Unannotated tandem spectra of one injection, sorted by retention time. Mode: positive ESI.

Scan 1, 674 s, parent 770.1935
short [0-10%]: 117.096	157.126	175.137	388.246	438.290	446.290	447.296	467.312	475.309	496.334	504.330	505.335	533.349	562.371	563.378	679.462	737.501
tall [50-100%]: 770.196

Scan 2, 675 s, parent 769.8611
short [0-10%]: 117.096	175.138	417.268	438.291	446.289	447.294	467.313	475.309	496.335	504.330	505.338	533.351	563.377	621.420	679.465	737.505	753.499
tall [50-100%]: 769.862

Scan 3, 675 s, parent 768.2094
tall [50-100%]: 117.095	157.126	175.137	233.179	389.254	409.271	417.266	446.289	447.295	467.312	475.309	504.331	505.336	533.349	562.371	621.421	679.462	737.506

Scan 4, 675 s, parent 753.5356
medium [10-50%]: 117.096	175.138	409.272	438.291	467.313	482.316	505.337	511.338	679.463	706.155	706.487	706.826	735.501	737.504	751.182
tall [50-100%]: 750.177	750.516	750.849

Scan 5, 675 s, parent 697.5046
medium [10-50%]: 157.109	157.126	233.177	313.202	380.250	525.354
tall [50-100%]: 117.096	175.137	389.255	409.271	438.291	447.295	467.312	496.332	505.336	563.376	621.422	679.463

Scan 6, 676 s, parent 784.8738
short [0-10%]: 99.085	117.096	157.127	175.138	409.271	410.263	439.281	467.314	496.333	497.325	505.335	526.346	555.365	563.376	621.419	679.459	737.503
tall [50-100%]: 784.872

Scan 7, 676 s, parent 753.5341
medium [10-50%]: 175.137	395.254	424.276	447.296	453.295	467.313	482.317	511.338	621.421	679.463	706.823	737.505	750.180
tall [50-100%]: 117.095	706.154	706.488	750.514	750.847

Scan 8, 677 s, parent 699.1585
medium [10-50%]: 157.127	186.129	233.178	525.354	554.376
tall [50-100%]: 117.095	175.137	380.249	389.255	409.271	438.291	447.295	467.313	496.333	505.337	563.378	621.420	679.463

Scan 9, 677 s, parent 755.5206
short [0-10%]: 117.096	395.255	409.271	424.275	438.290	447.296	453.299	467.313	482.318	496.333	505.338	511.338	540.361	679.461	706.487	706.823	737.508
tall [50-100%]: 755.521

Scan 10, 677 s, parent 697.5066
medium [10-50%]: 115.080	438.796	467.816
tall [50-100%]: 117.096	175.137	233.179	380.250	389.254	409.271	438.290	447.295	467.312	496.334	505.337	525.352	563.378	621.421	679.463

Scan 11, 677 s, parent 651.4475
medium [10-50%]: 133.090	371.247	489.318	498.314	527.343	554.369
tall [50-100%]: 117.095	389.250	431.283	438.290	447.291	467.314	496.338	525.859	563.375	625.379	648.442	649.440

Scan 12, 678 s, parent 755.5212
short [0-10%]: 117.095	395.254	409.272	424.275	438.292	447.295	453.297	467.312	482.319	496.334	505.338	511.336	540.359	679.464	706.487	709.474	737.506
tall [50-100%]: 755.521

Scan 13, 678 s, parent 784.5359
short [0-10%]: 99.086	117.097	175.137	389.257	409.266	438.290	439.282	447.293	467.311	468.302	496.332	497.322	505.337	526.343	555.365	621.419	679.459
tall [50-100%]: 784.537

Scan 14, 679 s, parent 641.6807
short [0-10%]: 89.065	115.080	117.095	133.090	177.116	389.254	409.271	424.277	438.289	447.295	467.310	505.328	525.350	547.367	563.371	621.424	639.392
tall [50-100%]: 641.683

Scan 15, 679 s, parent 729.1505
short [0-10%]: 117.096	505.339	707.824	711.225	711.482	725.750	726.835	727.170	727.503
medium [10-50%]: 707.158	707.490	725.500	726.502
tall [50-100%]: 706.153	706.489	706.822	725.835	726.169

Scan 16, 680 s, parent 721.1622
short [0-10%]: 117.095	380.250	389.252	402.263	409.270	431.282	438.289	447.295	460.303	467.311	489.325	496.333	505.334	563.378	621.419	665.447	679.461
tall [50-100%]: 721.163

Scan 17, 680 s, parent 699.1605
medium [10-50%]: 157.127	186.129	233.179	380.249	467.815	525.352
tall [50-100%]: 117.095	175.137	389.254	409.270	438.291	447.295	467.312	496.334	505.336	563.379	621.419	679.461

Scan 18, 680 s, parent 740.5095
short [0-10%]: 117.095	175.137	409.270	433.279	438.291	447.295	460.303	489.326	491.322	496.332	518.346	665.444	679.460	721.163	721.500	737.505
medium [10-50%]: 720.827
tall [50-100%]: 740.510

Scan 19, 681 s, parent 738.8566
medium [10-50%]: 117.095	175.137	389.255	431.281	438.292	447.293	467.312	496.331	563.378	621.417	679.458	720.829	721.161	723.489	736.505
tall [50-100%]: 735.504	735.837	736.170

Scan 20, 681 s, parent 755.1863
short [0-10%]: 117.095	395.254	409.269	419.264	424.274	438.289	447.294	453.296	467.311	482.316	496.333	505.337	511.337	525.352	540.360	621.419	737.499
tall [50-100%]: 755.185

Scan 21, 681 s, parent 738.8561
medium [10-50%]: 117.096	175.137	402.263	409.271	431.282	433.280	438.290	447.294	467.314	489.323	496.332	505.336	621.421	721.162	736.504
tall [50-100%]: 735.504	735.836	736.172

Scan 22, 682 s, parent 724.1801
short [0-10%]: 409.272	438.291	447.296	467.310	505.336	621.419	679.460	706.821	707.155	722.226	722.493
medium [10-50%]: 706.153	706.486	721.830	722.165
tall [50-100%]: 720.828	721.162	721.497

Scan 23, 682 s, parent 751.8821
tall [50-100%]: 117.095	175.136	389.252	395.254	409.270	424.275	438.289	447.293	453.296	467.312	482.316	496.332	511.337	563.375	621.418	679.462	709.472	737.502

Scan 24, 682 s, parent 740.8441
short [0-10%]: 117.095	409.269	431.283	433.278	438.291	447.295	460.303	467.310	489.324	496.334	505.335	518.345	547.368	679.461	721.159	723.484	737.500
tall [50-100%]: 740.843

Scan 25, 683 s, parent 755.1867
short [0-10%]: 117.095	175.137	395.254	409.271	424.276	438.292	447.296	453.296	467.312	482.317	496.333	505.338	511.338	621.421	679.462	709.471	737.504
tall [50-100%]: 755.187

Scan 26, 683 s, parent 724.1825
short [0-10%]: 409.269	438.290	447.294	467.313	496.330	505.338	563.379	621.418	679.462	722.492
medium [10-50%]: 706.153	706.488	706.822	721.832	722.166
tall [50-100%]: 720.828	721.163	721.498

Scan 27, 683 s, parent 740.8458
short [0-10%]: 117.095	175.137	380.250	402.262	409.272	431.282	438.292	447.295	460.304	467.312	489.326	496.332	505.338	518.346	621.422	679.460	737.503
tall [50-100%]: 740.846

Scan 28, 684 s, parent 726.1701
short [0-10%]: 117.095	467.813
medium [10-50%]: 380.249	389.255	409.271	438.292	447.296	467.313	496.333	505.338	525.355	621.419	679.461	706.153	706.820	707.157
tall [50-100%]: 706.487	726.169

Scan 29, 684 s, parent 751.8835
tall [50-100%]: 117.095	175.137	395.255	409.270	424.275	438.292	447.295	453.297	467.314	482.316	496.332	511.339	540.358	621.419	679.463	725.835	726.169	737.503

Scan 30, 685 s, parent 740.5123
short [0-10%]: 117.096	175.137	389.254	409.270	431.284	433.281	438.291	447.296	460.305	467.312	489.325	496.334	518.346	525.355	679.463	723.489	737.504
tall [50-100%]: 740.511

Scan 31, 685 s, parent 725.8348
short [0-10%]: 117.095	380.251	389.255	409.271	438.292	447.296	467.314	496.334	496.835	505.337	525.355	563.379	621.420	679.464	706.823
medium [10-50%]: 706.154	706.488
tall [50-100%]: 725.836

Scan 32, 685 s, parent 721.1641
medium [10-50%]: 117.095	175.137	380.249	389.255	409.271	438.292	438.794	447.296	467.312	496.333	496.833	505.339	525.356	554.374	563.380	621.419	679.462
tall [50-100%]: 721.164

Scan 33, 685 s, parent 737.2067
tall [50-100%]: 117.096	175.138	389.254	402.263	409.270	431.284	433.281	438.292	447.296	460.305	467.314	489.327	496.333	505.337	518.345	665.449	679.463	723.490

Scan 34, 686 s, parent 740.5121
short [0-10%]: 117.096	402.263	409.271	431.283	438.292	447.296	460.306	467.313	489.326	496.333	505.337	518.347	547.366	621.421	679.465	723.488	737.504
tall [50-100%]: 740.511

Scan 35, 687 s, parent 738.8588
tall [50-100%]: 117.095	175.137	402.264	409.271	431.284	433.280	438.292	447.295	460.306	467.312	489.324	491.321	496.334	505.337	518.346	621.420	679.464	723.488

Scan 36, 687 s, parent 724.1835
medium [10-50%]: 117.096	389.255	409.271	438.292	467.314	496.334	505.338	525.354	563.378	621.421	679.463	706.155	706.490	721.833
tall [50-100%]: 447.297	720.829	721.164	721.497

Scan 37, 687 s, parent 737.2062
tall [50-100%]: 117.096	175.138	402.263	409.271	431.284	433.280	438.292	447.296	460.305	467.313	489.325	496.334	505.336	518.347	525.355	665.448	679.460	723.489

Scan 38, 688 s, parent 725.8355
short [0-10%]: 117.095	380.249	389.253	409.270	438.291	447.296	467.312	496.333	496.835	505.337	525.354	554.375	563.378	621.421	679.461	706.154	706.486
tall [50-100%]: 725.836

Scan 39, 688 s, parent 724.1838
medium [10-50%]: 175.137	554.375
tall [50-100%]: 117.096	380.250	389.255	409.271	438.291	447.295	467.311	496.333	505.336	525.353	563.379	621.419	679.462	720.830	721.163	721.497

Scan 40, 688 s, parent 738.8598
tall [50-100%]: 117.095	175.137	389.253	409.271	431.282	433.280	438.291	447.295	460.304	467.311	489.325	491.321	496.334	505.338	518.346	621.421	679.462	723.488

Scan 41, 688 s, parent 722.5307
medium [10-50%]: 117.095	175.137	380.249	467.814	496.835	554.374
tall [50-100%]: 389.254	409.271	438.291	447.296	467.313	496.332	505.338	525.354	563.378	621.420	679.462	720.828

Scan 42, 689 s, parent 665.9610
tall [50-100%]: 117.095	133.090	175.139	409.272	438.292	447.291	467.318	475.315	483.312	496.332	504.331	533.352	621.420	663.445	663.695	663.943	664.444	665.956

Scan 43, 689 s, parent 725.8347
short [0-10%]: 117.096	380.250	389.254	409.271	438.291	438.794	447.296	467.312	467.813	496.333	496.834	505.337	525.354	554.374	563.378	621.420	679.463
tall [50-100%]: 725.835

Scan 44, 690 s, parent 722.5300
medium [10-50%]: 438.794	554.375
tall [50-100%]: 117.095	175.138	380.249	389.254	409.270	438.291	447.295	467.312	467.813	496.333	505.338	525.354	563.379	621.421	679.461	720.829

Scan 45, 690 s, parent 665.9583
tall [50-100%]: 117.095	175.138	226.956	389.255	409.270	438.293	446.289	447.291	467.310	496.333	525.354	526.346	533.347	540.359	663.439	663.689	663.945	665.962

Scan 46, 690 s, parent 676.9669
medium [10-50%]: 133.092	409.272	431.281	438.292	549.351	554.878
tall [50-100%]: 99.085	117.095	175.137	380.248	460.297	467.311	496.332	525.354	554.371	656.445	665.439	675.452

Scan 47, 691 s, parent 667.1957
short [0-10%]: 87.049	117.095	133.089	175.139	226.955	380.247	388.242	409.269	424.275	453.295	467.313	496.333	504.334	511.337	525.350	554.371	621.407
tall [50-100%]: 667.197

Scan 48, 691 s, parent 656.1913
short [0-10%]: 117.096	133.091	175.136	431.284	438.290	461.296	467.312	489.329	497.325	505.335	511.334	519.334	533.352	569.375	584.391	652.689	652.940
tall [50-100%]: 656.192

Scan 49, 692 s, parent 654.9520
medium [10-50%]: 175.138	395.255	419.266	432.269	447.295	461.296	467.813	475.306	496.331	555.369	584.393	591.397	621.416
tall [50-100%]: 117.096	482.316	652.430	652.686	652.938

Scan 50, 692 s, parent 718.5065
medium [10-50%]: 157.126	186.128	233.178	554.374
tall [50-100%]: 117.096	175.137	380.249	389.254	409.268	438.291	447.294	467.310	496.332	505.335	525.352	563.378	621.419	679.460

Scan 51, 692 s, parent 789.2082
short [0-10%]: 99.085	117.095	175.136	409.271	417.268	438.292	446.287	447.295	467.310	475.307	504.328	533.350	562.370	563.378	740.171	740.507	740.845
tall [50-100%]: 789.208

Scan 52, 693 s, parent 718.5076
medium [10-50%]: 186.128	233.179	554.375	714.983
tall [50-100%]: 117.095	175.137	380.250	389.254	409.270	438.291	447.295	467.311	496.334	505.337	525.353	563.379	621.419	679.462

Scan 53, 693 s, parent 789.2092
short [0-10%]: 117.096	157.126	175.138	388.245	389.256	417.268	438.292	446.287	447.296	467.312	475.306	496.332	504.331	505.335	533.350	562.370	740.507
tall [50-100%]: 789.209

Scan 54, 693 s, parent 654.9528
tall [50-100%]: 99.085	117.095	175.137	409.268	424.277	460.304	482.314	489.322	496.336	511.338	525.348	540.357	563.373	621.409	651.439	652.438	652.688	652.940

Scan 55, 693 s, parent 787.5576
medium [10-50%]: 99.086	417.267	740.510	753.497
tall [50-100%]: 117.095	175.137	438.292	446.288	447.294	463.290	467.310	475.308	504.331	505.336	533.349	621.422	679.466	737.504

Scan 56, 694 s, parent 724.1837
medium [10-50%]: 175.137	438.793	467.814	496.834	554.375
tall [50-100%]: 117.096	380.251	389.255	409.271	438.292	447.296	467.313	496.334	505.337	525.354	563.379	621.421	679.463

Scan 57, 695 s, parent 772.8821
medium [10-50%]: 467.314	482.319	525.353	540.363	679.464	737.504
tall [50-100%]: 117.095	175.136	424.275	438.293	447.298	453.298	725.503	725.837	726.170	769.528	769.863	770.198

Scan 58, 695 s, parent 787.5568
tall [50-100%]: 99.085	117.095	157.127	175.138	409.272	417.267	438.293	446.289	447.294	467.315	475.310	504.333	533.351	562.372	621.420	679.463	737.507	740.513

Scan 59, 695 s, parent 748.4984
short [0-10%]: 117.096	438.293	467.313	679.462	725.393	727.178	746.184	746.518	748.505
medium [10-50%]: 726.506	726.839	744.851	745.517	745.851
tall [50-100%]: 725.502	725.836	726.172	745.183

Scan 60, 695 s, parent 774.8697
short [0-10%]: 117.096	175.138	409.272	424.277	438.293	447.296	453.296	467.312	482.319	496.335	511.338	511.840	540.360	725.503	725.837	726.169	737.501
tall [50-100%]: 774.870

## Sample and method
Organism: Mus musculus
Instrument: impact
Health: Chagas disease (infected)
Latitude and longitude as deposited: 32.84 N, 117.26 W
Treatment: Trypanosoma cruzi infection (CL+Luc)
Extract: 50% methanol
Material: feces
Time: day 35 post-infection
Method: LC-MS C18 positive ESI, maXis Impact
Infection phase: post
Tags: Chagas, fecal, Trypanosoma cruzi
MassIVE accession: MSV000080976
